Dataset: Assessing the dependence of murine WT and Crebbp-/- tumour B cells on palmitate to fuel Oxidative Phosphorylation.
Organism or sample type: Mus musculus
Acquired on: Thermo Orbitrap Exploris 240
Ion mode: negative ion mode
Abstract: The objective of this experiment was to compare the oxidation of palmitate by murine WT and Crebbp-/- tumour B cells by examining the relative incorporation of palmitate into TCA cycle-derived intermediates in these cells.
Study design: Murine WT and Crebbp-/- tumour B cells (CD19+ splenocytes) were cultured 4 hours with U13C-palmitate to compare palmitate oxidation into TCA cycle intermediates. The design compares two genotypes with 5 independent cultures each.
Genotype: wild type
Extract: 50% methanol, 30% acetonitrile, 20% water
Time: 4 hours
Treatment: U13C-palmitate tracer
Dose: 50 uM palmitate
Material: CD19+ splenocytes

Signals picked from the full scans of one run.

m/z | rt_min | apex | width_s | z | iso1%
234.921 | 8.72 | 5.6e4 | 23 | - | -
284.053 | 8.72 | 4.1e4 | 31 | - | -
76.970 | 8.74 | 4.2e5 | 147 | - | -
166.015 | 8.74 | 3.7e5 | 7 | 1 | 7
173.958 | 8.74 | 3.5e5 | 24 | 1 | 13
174.955 | 8.74 | 2.1e5 | 23 | - | -
122.025 | 8.74 | 1.6e5 | 9 | - | -
558.064 | 8.74 | 9.8e4 | 9 | - | -
406.902 | 8.74 | 6.7e4 | 25 | - | -
181.014 | 8.74 | 5.3e4 | 50 | - | -
80.917 | 8.74 | 4.0e4 | 41 | - | -
118.918 | 8.74 | 3.8e4 | 49 | - | -
193.014 | 8.74 | 3.7e4 | 41 | - | -
250.948 | 8.74 | 3.4e4 | 24 | - | -
117.929 | 8.76 | 1.3e5 | 4 | - | -
100.986 | 8.76 | 1.3e5 | 41 | - | -
233.924 | 8.76 | 7.8e4 | 22 | - | -
292.891 | 8.76 | 7.6e4 | 20 | - | -
194.940 | 8.76 | 7.3e4 | 24 | - | -
229.083 | 8.76 | 7.3e4 | 9 | - | -
421.168 | 8.76 | 5.1e4 | 27 | - | -
312.972 | 8.76 | 4.7e4 | 38 | - | -
240.023 | 8.76 | 4.2e4 | 26 | - | -
429.058 | 8.76 | 4.0e4 | 7 | - | -
412.074 | 8.76 | 3.6e4 | 23 | - | -
232.925 | 8.77 | 4.9e5 | 22 | - | -
377.142 | 8.77 | 2.1e5 | 26 | 1 | 16
343.063 | 8.77 | 1.5e5 | 24 | - | -
250.037 | 8.77 | 1.4e5 | 26 | - | -
198.954 | 8.77 | 9.5e4 | 32 | - | -
208.935 | 8.77 | 8.5e4 | 24 | - | -
258.921 | 8.77 | 7.4e4 | 29 | - | -
155.947 | 8.77 | 6.8e4 | 23 | - | -
298.914 | 8.77 | 6.5e4 | 25 | - | -
261.132 | 8.77 | 3.8e4 | 30 | - | -
366.035 | 8.77 | 3.5e4 | 25 | - | -
154.947 | 8.79 | 5.5e5 | 24 | - | -
206.047 | 8.79 | 4.1e5 | 27 | - | -
95.980 | 8.79 | 2.1e5 | 97 | - | -
90.971 | 8.79 | 1.5e5 | 44 | - | -
312.011 | 8.79 | 1.2e5 | 24 | - | -
310.902 | 8.79 | 9.4e4 | 23 | - | -
140.966 | 8.79 | 4.5e4 | 26 | - | -
320.895 | 8.79 | 3.6e4 | 22 | - | -
80.012 | 8.80 | 4.4e4 | 31 | - | -
96.985 | 8.80 | 3.7e4 | 92 | - | -
382.206 | 8.80 | 3.4e4 | 33 | - | -
234.932 | 8.80 | 3.3e4 | 21 | - | -
323.029 | 8.82 | 1.7e5 | 14 | - | -
272.019 | 8.82 | 1.3e5 | 24 | - | -
184.968 | 8.82 | 3.6e4 | 27 | - | -
134.973 | 8.82 | 3.3e4 | 23 | - | -
290.029 | 8.84 | 1.0e5 | 25 | - | -
167.054 | 8.84 | 3.2e4 | 8 | - | -
147.030 | 8.85 | 5.7e5 | 22 | 1 | 10
650.039 | 8.85 | 4.0e4 | 8 | - | -
839.145 | 8.85 | 3.6e4 | 7 | - | -
608.081 | 8.87 | 5.0e5 | 8 | 1 | 23
628.057 | 8.87 | 1.5e5 | 8 | 1 | 27
74.994 | 8.87 | 9.1e4 | 41 | - | -
630.063 | 8.87 | 8.9e4 | 8 | 1 | 25
118.051 | 8.87 | 7.2e4 | 33 | - | -
303.537 | 8.87 | 5.1e4 | 9 | - | -
166.051 | 8.87 | 4.2e4 | 41 | - | -
324.032 | 8.87 | 3.9e4 | 10 | - | -
94.983 | 8.87 | 3.3e4 | 23 | - | -
162.960 | 8.88 | 9.7e4 | 25 | - | -
302.534 | 8.88 | 5.9e4 | 7 | - | -
210.029 | 8.88 | 5.2e4 | 6 | - | -
260.999 | 8.88 | 5.1e4 | 11 | - | -
150.040 | 8.88 | 4.3e4 | 7 | - | -
166.957 | 8.88 | 4.2e4 | 26 | - | -
151.043 | 8.88 | 3.7e4 | 7 | - | -
239.017 | 8.90 | 2.8e5 | 20 | - | -
188.939 | 8.90 | 6.3e4 | 24 | - | -
156.943 | 8.90 | 5.8e4 | 20 | - | -
246.930 | 8.90 | 3.4e4 | 23 | - | -
355.098 | 8.91 | 1.2e5 | 26 | - | -
122.968 | 8.91 | 8.7e4 | 26 | - | -
261.016 | 8.91 | 7.4e4 | 8 | - | -
228.932 | 8.91 | 6.2e4 | 22 | - | -
193.035 | 8.91 | 5.0e4 | 16 | - | -
264.037 | 8.91 | 4.4e4 | 24 | - | -
239.034 | 8.93 | 2.5e5 | 8 | 1 | 9
580.258 | 8.93 | 1.4e5 | 43 | 1 | 28
165.058 | 8.93 | 9.6e4 | 15 | - | -
195.906 | 8.94 | 4.0e5 | 7 | 1 | 9
272.883 | 8.94 | 3.4e5 | 7 | - | -
117.929 | 8.94 | 1.7e5 | 7 | - | -
192.911 | 8.94 | 1.2e5 | 7 | - | -
180.958 | 8.94 | 7.3e4 | 23 | - | -
222.915 | 8.94 | 6.0e4 | 24 | - | -
196.903 | 8.94 | 5.9e4 | 8 | - | -
350.860 | 8.94 | 4.8e4 | 5 | - | -
377.983 | 8.94 | 4.5e4 | 20 | - | -
266.038 | 8.94 | 3.9e4 | 25 | - | -
220.936 | 8.94 | 3.8e4 | 27 | - | -
268.071 | 8.96 | 1.0e5 | 27 | - | -
169.098 | 8.98 | 3.9e5 | 33 | 1 | 11
659.092 | 8.98 | 3.2e4 | 5 | - | -
114.934 | 8.99 | 7.1e4 | 8 | - | -
123.946 | 8.99 | 6.7e4 | 7 | - | -
448.004 | 9.01 | 8.1e4 | 13 | - | -
165.058 | 9.02 | 9.8e4 | 7 | - | -
351.037 | 9.02 | 8.6e4 | 10 | - | -
267.958 | 9.02 | 7.4e4 | 10 | - | -
179.991 | 9.02 | 7.4e4 | 5 | - | -
103.004 | 9.02 | 5.0e4 | 19 | - | -
342.057 | 9.02 | 4.9e4 | 5 | - | -
150.031 | 9.02 | 4.8e4 | 6 | - | -
104.035 | 9.02 | 4.2e4 | 10 | - | -
349.161 | 9.02 | 4.0e4 | 6 | - | -
101.024 | 9.04 | 5.3e5 | 187 | - | -
147.021 | 9.04 | 3.1e5 | 7 | - | -
329.055 | 9.04 | 2.0e5 | 10 | - | -
201.986 | 9.04 | 1.7e5 | 10 | - | -
146.018 | 9.04 | 1.6e5 | 7 | - | -
148.024 | 9.04 | 1.5e5 | 7 | - | -
102.028 | 9.04 | 1.2e5 | 7 | - | -
361.007 | 9.04 | 1.0e5 | 6 | - | -
149.028 | 9.04 | 9.5e4 | 8 | - | -
373.081 | 9.04 | 8.3e4 | 10 | - | -
103.031 | 9.04 | 7.5e4 | 7 | - | -
536.083 | 9.04 | 7.0e4 | 8 | - | -
562.188 | 9.04 | 5.5e4 | 9 | - | -
235.962 | 9.04 | 5.1e4 | 9 | - | -
76.988 | 9.04 | 5.0e4 | 11 | - | -
584.169 | 9.04 | 4.2e4 | 8 | - | -
253.050 | 9.04 | 3.9e4 | 5 | - | -
364.975 | 9.04 | 3.8e4 | 7 | - | -
160.025 | 9.05 | 5.0e4 | 11 | - | -
373.069 | 9.05 | 4.1e4 | 9 | - | -
321.963 | 9.05 | 4.0e4 | 8 | - | -
703.207 | 9.05 | 3.9e4 | 7 | - | -
543.991 | 9.05 | 3.4e4 | 6 | - | -
161.994 | 9.07 | 2.5e5 | 9 | - | -
633.138 | 9.07 | 1.3e5 | 7 | - | -
320.075 | 9.07 | 1.0e5 | 6 | - | -
219.984 | 9.07 | 6.5e4 | 9 | - | -
180.004 | 9.07 | 6.5e4 | 9 | - | -
346.977 | 9.07 | 6.1e4 | 8 | - | -
485.988 | 9.07 | 5.8e4 | 6 | - | -
241.960 | 9.07 | 5.0e4 | 8 | - | -
796.140 | 9.07 | 4.8e4 | 6 | - | -
263.942 | 9.07 | 4.6e4 | 8 | - | -
142.016 | 9.07 | 4.5e4 | 9 | - | -
217.989 | 9.09 | 6.4e5 | 8 | - | -
444.032 | 9.09 | 5.1e5 | 7 | 1 | 7
340.998 | 9.09 | 3.4e5 | 7 | - | -
514.100 | 9.09 | 2.2e5 | 8 | 1 | 13
422.050 | 9.09 | 1.8e5 | 7 | - | -
466.014 | 9.09 | 1.8e5 | 7 | - | -
585.051 | 9.09 | 1.6e5 | 7 | - | -
303.001 | 9.09 | 1.3e5 | 7 | - | -
179.992 | 9.09 | 1.2e5 | 7 | - | -
655.120 | 9.09 | 1.2e5 | 7 | - | -
563.069 | 9.09 | 1.1e5 | 7 | - | -
726.071 | 9.09 | 9.9e4 | 5 | - | -
607.033 | 9.09 | 9.6e4 | 7 | - | -
177.040 | 9.09 | 7.7e4 | 43 | - | -
380.990 | 9.09 | 7.5e4 | 7 | - | -
444.020 | 9.09 | 7.5e4 | 7 | - | -
318.978 | 9.09 | 7.1e4 | 7 | - | -
466.002 | 9.09 | 7.1e4 | 10 | - | -
464.006 | 9.09 | 7.0e4 | 7 | - | -
774.157 | 9.09 | 6.8e4 | 6 | - | -
296.966 | 9.09 | 5.5e4 | 7 | - | -
708.060 | 9.09 | 5.5e4 | 7 | - | -
347.040 | 9.09 | 5.4e4 | 6 | - | -
503.999 | 9.09 | 5.3e4 | 9 | - | -
585.038 | 9.09 | 4.9e4 | 5 | - | -
429.077 | 9.09 | 4.9e4 | 8 | - | -
629.016 | 9.09 | 4.7e4 | 6 | - | -
748.054 | 9.09 | 4.5e4 | 6 | - | -
459.997 | 9.09 | 4.1e4 | 7 | - | -
295.966 | 9.10 | 5.7e5 | 8 | - | -
492.119 | 9.10 | 2.0e5 | 7 | - | -
219.978 | 9.10 | 1.3e5 | 9 | - | -
704.089 | 9.10 | 1.1e5 | 6 | - | -
133.014 | 9.10 | 1.1e5 | 13 | - | -
324.995 | 9.10 | 1.0e5 | 8 | - | -
318.987 | 9.10 | 6.5e4 | 7 | - | -
195.969 | 9.10 | 6.1e4 | 9 | - | -
324.982 | 9.10 | 5.6e4 | 7 | - | -
223.994 | 9.10 | 5.3e4 | 8 | - | -
297.963 | 9.10 | 5.3e4 | 7 | - | -
677.103 | 9.10 | 4.8e4 | 7 | - | -
867.091 | 9.10 | 4.6e4 | 4 | - | -
340.960 | 9.10 | 4.4e4 | 7 | - | -
402.972 | 9.10 | 4.2e4 | 7 | - | -
460.006 | 9.10 | 3.5e4 | 5 | - | -
326.125 | 9.10 | 3.2e4 | 7 | - | -
313.977 | 9.12 | 1.1e5 | 8 | - | -
391.954 | 9.12 | 9.8e4 | 7 | - | -
373.944 | 9.12 | 8.2e4 | 7 | - | -
589.023 | 9.12 | 7.1e4 | 9 | - | -
355.933 | 9.12 | 5.8e4 | 7 | - | -
239.971 | 9.12 | 5.3e4 | 9 | - | -
399.940 | 9.12 | 4.8e4 | 8 | - | -
567.041 | 9.12 | 4.1e4 | 7 | - | -
